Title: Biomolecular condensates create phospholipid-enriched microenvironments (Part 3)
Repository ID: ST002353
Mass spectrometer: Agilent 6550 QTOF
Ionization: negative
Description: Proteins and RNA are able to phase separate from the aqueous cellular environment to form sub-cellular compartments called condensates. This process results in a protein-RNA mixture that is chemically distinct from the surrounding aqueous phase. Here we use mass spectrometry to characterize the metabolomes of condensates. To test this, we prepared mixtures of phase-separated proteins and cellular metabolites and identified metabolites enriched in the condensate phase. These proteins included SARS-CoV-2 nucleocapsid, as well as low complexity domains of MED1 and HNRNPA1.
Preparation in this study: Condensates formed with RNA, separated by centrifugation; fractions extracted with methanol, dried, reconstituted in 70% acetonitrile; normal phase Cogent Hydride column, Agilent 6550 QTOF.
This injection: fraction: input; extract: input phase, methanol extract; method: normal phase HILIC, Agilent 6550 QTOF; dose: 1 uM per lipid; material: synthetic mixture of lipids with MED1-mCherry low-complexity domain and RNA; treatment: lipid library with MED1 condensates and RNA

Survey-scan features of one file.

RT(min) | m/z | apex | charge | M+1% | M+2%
25.93 | 973.156 | 8.3e3 | - | - | -
25.93 | 131.944 | 7.8e3 | - | - | -
25.93 | 674.040 | 7.2e3 | - | - | -
25.95 | 643.111 | 2.4e4 | - | - | -
25.95 | 281.043 | 8.5e3 | - | - | -
25.95 | 971.198 | 8.1e3 | - | - | -
25.95 | 269.001 | 6.7e3 | - | - | -
25.95 | 949.217 | 6.6e3 | - | - | -
25.97 | 622.132 | 1.3e4 | 1 | 54 | -
25.98 | 349.057 | 1.8e4 | - | - | -
25.98 | 957.183 | 1.3e4 | - | - | -
25.98 | 383.206 | 1.2e4 | - | - | -
25.98 | 351.046 | 1.2e4 | - | - | -
26.00 | 326.989 | 1.2e4 | - | - | -
26.00 | 153.010 | 8.8e3 | - | - | -
26.00 | 168.030 | 6.7e3 | - | - | -
26.00 | 644.113 | 6.5e3 | - | - | -
26.00 | 351.122 | 6.0e3 | - | - | -
26.02 | 197.022 | 8.0e3 | - | - | -
26.02 | 285.991 | 7.6e3 | - | - | -
26.03 | 309.034 | 1.1e4 | - | - | -
26.03 | 179.015 | 7.8e3 | - | - | -
26.05 | 935.201 | 1.9e4 | 1 | 40 | -
26.05 | 275.056 | 1.2e4 | - | - | -
26.05 | 289.217 | 9.9e3 | - | - | -
26.07 | 288.034 | 1.3e4 | - | - | -
26.08 | 339.017 | 9.8e3 | - | - | -
26.08 | 417.076 | 6.6e3 | - | - | -
26.10 | 143.035 | 7.5e3 | - | - | -
26.12 | 207.010 | 1.2e4 | - | - | -
26.12 | 100.012 | 9.2e3 | - | - | -
26.12 | 343.004 | 8.9e3 | - | - | -
26.12 | 34.968 | 7.7e3 | - | - | -
26.13 | 204.032 | 7.5e3 | - | - | -
26.15 | 376.986 | 8.2e3 | - | - | -
26.17 | 308.044 | 1.5e4 | - | - | -
26.17 | 333.038 | 8.0e3 | - | - | -
26.18 | 367.177 | 9.3e3 | - | - | -
26.18 | 161.020 | 8.5e3 | - | - | -
26.18 | 269.003 | 7.2e3 | - | - | -
26.20 | 145.049 | 1.7e4 | - | - | -
26.20 | 117.056 | 1.4e4 | - | - | -
26.20 | 281.041 | 8.7e3 | - | - | -
26.20 | 348.056 | 7.9e3 | - | - | -
26.20 | 102.006 | 7.8e3 | - | - | -
26.20 | 431.090 | 7.5e3 | - | - | -
26.22 | 239.032 | 1.6e4 | - | - | -
26.23 | 641.152 | 1.9e4 | - | - | -
26.23 | 145.014 | 1.1e4 | - | - | -
26.23 | 628.139 | 7.5e3 | - | - | -
26.23 | 254.996 | 7.5e3 | - | - | -
26.25 | 176.021 | 1.6e4 | - | - | -
26.25 | 287.034 | 9.9e3 | - | - | -
26.25 | 87.008 | 9.3e3 | - | - | -
26.25 | 465.112 | 8.3e3 | - | - | -
26.25 | 285.991 | 7.3e3 | - | - | -
26.27 | 249.035 | 1.1e4 | - | - | -
26.27 | 162.043 | 9.1e3 | - | - | -
26.27 | 132.014 | 8.9e3 | - | - | -
26.27 | 179.016 | 8.8e3 | - | - | -
26.27 | 464.115 | 7.8e3 | - | - | -
26.27 | 444.108 | 6.7e3 | - | - | -
26.28 | 420.110 | 8.5e3 | - | - | -
26.30 | 303.054 | 1.7e4 | - | - | -
26.30 | 205.022 | 9.8e3 | - | - | -
26.30 | 222.018 | 7.5e3 | - | - | -
26.32 | 236.037 | 1.8e4 | - | - | -
26.33 | 132.036 | 1.2e4 | - | - | -
26.33 | 259.002 | 9.6e3 | - | - | -
26.33 | 231.140 | 9.3e3 | - | - | -
26.35 | 34.968 | 9.4e3 | - | - | -
26.36 | 208.032 | 8.9e3 | - | - | -
26.36 | 387.083 | 8.0e3 | - | - | -
26.36 | 406.095 | 7.4e3 | - | - | -
26.38 | 350.052 | 1.7e4 | - | - | -
26.40 | 335.045 | 1.6e4 | - | - | -
26.40 | 289.031 | 9.4e3 | - | - | -
26.40 | 203.946 | 8.4e3 | - | - | -
26.41 | 205.025 | 1.0e4 | - | - | -
26.41 | 345.151 | 9.6e3 | - | - | -
26.41 | 153.002 | 8.7e3 | - | - | -
26.43 | 239.201 | 8.0e3 | - | - | -
26.45 | 159.066 | 1.6e4 | - | - | -
26.45 | 633.186 | 1.5e4 | - | - | -
26.46 | 351.042 | 1.0e4 | - | - | -
26.48 | 197.081 | 1.3e4 | - | - | -
26.48 | 115.004 | 9.0e3 | - | - | -
26.50 | 206.015 | 1.0e4 | - | - | -
26.50 | 230.987 | 9.8e3 | - | - | -
26.53 | 132.013 | 9.3e3 | - | - | -
26.53 | 209.081 | 8.9e3 | - | - | -
26.55 | 129.092 | 1.4e4 | - | - | -
26.55 | 161.020 | 8.5e3 | - | - | -
26.55 | 420.110 | 8.3e3 | - | - | -
26.56 | 142.994 | 1.1e4 | - | - | -
26.61 | 276.168 | 1.0e4 | - | - | -
26.61 | 353.032 | 9.4e3 | - | - | -
26.61 | 431.090 | 8.3e3 | - | - | -
26.63 | 151.076 | 1.2e4 | - | - | -
26.63 | 287.037 | 9.6e3 | - | - | -
26.65 | 248.040 | 9.7e3 | - | - | -
26.66 | 177.016 | 1.8e4 | - | - | -
26.66 | 328.084 | 1.0e4 | - | - | -
26.68 | 230.987 | 9.3e3 | - | - | -
26.70 | 180.991 | 1.0e4 | - | - | -
26.71 | 341.009 | 1.4e4 | - | - | -
26.71 | 153.011 | 8.5e3 | - | - | -
26.73 | 185.155 | 1.5e4 | - | - | -
26.73 | 279.160 | 1.2e4 | - | - | -
26.73 | 147.030 | 1.0e4 | - | - | -
26.73 | 249.033 | 8.5e3 | - | - | -
26.75 | 463.116 | 1.0e4 | - | - | -
26.76 | 187.096 | 9.8e3 | - | - | -
26.78 | 933.242 | 1.3e4 | - | - | -
26.78 | 308.999 | 1.2e4 | - | - | -
26.78 | 308.194 | 1.1e4 | - | - | -
26.80 | 154.062 | 9.9e3 | - | - | -
26.80 | 445.106 | 9.5e3 | - | - | -
26.86 | 650.101 | 9.7e3 | - | - | -
26.88 | 248.040 | 1.2e4 | - | - | -
26.88 | 942.211 | 9.2e3 | - | - | -
26.93 | 177.014 | 1.6e4 | - | - | -
26.94 | 205.023 | 1.1e4 | - | - | -
26.98 | 103.023 | 2.1e4 | - | - | -
26.98 | 187.062 | 1.1e4 | - | - | -
26.98 | 115.040 | 1.0e4 | - | - | -
27.01 | 202.999 | 1.1e4 | - | - | -
27.03 | 209.154 | 1.1e4 | - | - | -
27.03 | 115.076 | 1.1e4 | - | - | -
27.06 | 950.157 | 1.0e4 | - | - | -
27.06 | 351.045 | 1.0e4 | - | - | -
27.12 | 176.999 | 1.2e4 | - | - | -
27.14 | 235.161 | 1.3e4 | - | - | -
27.18 | 130.994 | 1.9e4 | - | - | -
27.18 | 142.994 | 1.1e4 | - | - | -
27.23 | 212.981 | 1.1e4 | - | - | -
27.23 | 288.034 | 1.1e4 | - | - | -
27.27 | 326.993 | 1.3e4 | - | - | -
27.36 | 207.010 | 1.1e4 | - | - | -
27.37 | 950.157 | 1.1e4 | - | - | -
27.39 | 294.984 | 1.4e4 | - | - | -
27.44 | 257.139 | 1.4e4 | - | - | -
27.44 | 141.092 | 1.1e4 | - | - | -
27.47 | 133.010 | 1.3e4 | - | - | -
27.47 | 176.999 | 1.2e4 | - | - | -
27.47 | 256.236 | 1.2e4 | - | - | -
27.49 | 325.165 | 1.1e4 | - | - | -
27.54 | 115.076 | 1.1e4 | - | - | -
27.56 | 120.035 | 1.6e4 | - | - | -
27.56 | 157.089 | 1.4e4 | - | - | -
27.62 | 275.057 | 1.3e4 | - | - | -
27.70 | 256.236 | 1.4e4 | - | - | -
27.72 | 226.992 | 1.7e4 | - | - | -
27.72 | 42.002 | 1.2e4 | - | - | -
27.72 | 235.161 | 1.2e4 | - | - | -
27.75 | 75.009 | 1.8e4 | - | - | -
27.77 | 325.166 | 1.2e4 | - | - | -
27.79 | 295.155 | 1.4e4 | - | - | -
27.85 | 294.983 | 1.2e4 | - | - | -
27.87 | 275.057 | 1.3e4 | - | - | -
27.90 | 207.010 | 1.1e4 | - | - | -
27.97 | 197.081 | 1.3e4 | - | - | -
27.97 | 133.010 | 1.2e4 | - | - | -
28.15 | 177.017 | 1.8e4 | - | - | -
28.20 | 256.236 | 1.3e4 | - | - | -
28.22 | 129.092 | 1.3e4 | - | - | -
28.25 | 185.155 | 1.4e4 | - | - | -
28.37 | 636.085 | 1.4e4 | - | - | -
28.50 | 120.035 | 1.4e4 | - | - | -
28.55 | 237.147 | 1.4e4 | - | - | -
28.61 | 185.155 | 1.3e4 | - | - | -
28.63 | 257.139 | 1.4e4 | - | - | -
28.68 | 239.032 | 1.3e4 | - | - | -
28.75 | 237.147 | 1.3e4 | - | - | -
28.85 | 75.009 | 1.4e4 | - | - | -
28.86 | 239.032 | 1.4e4 | - | - | -
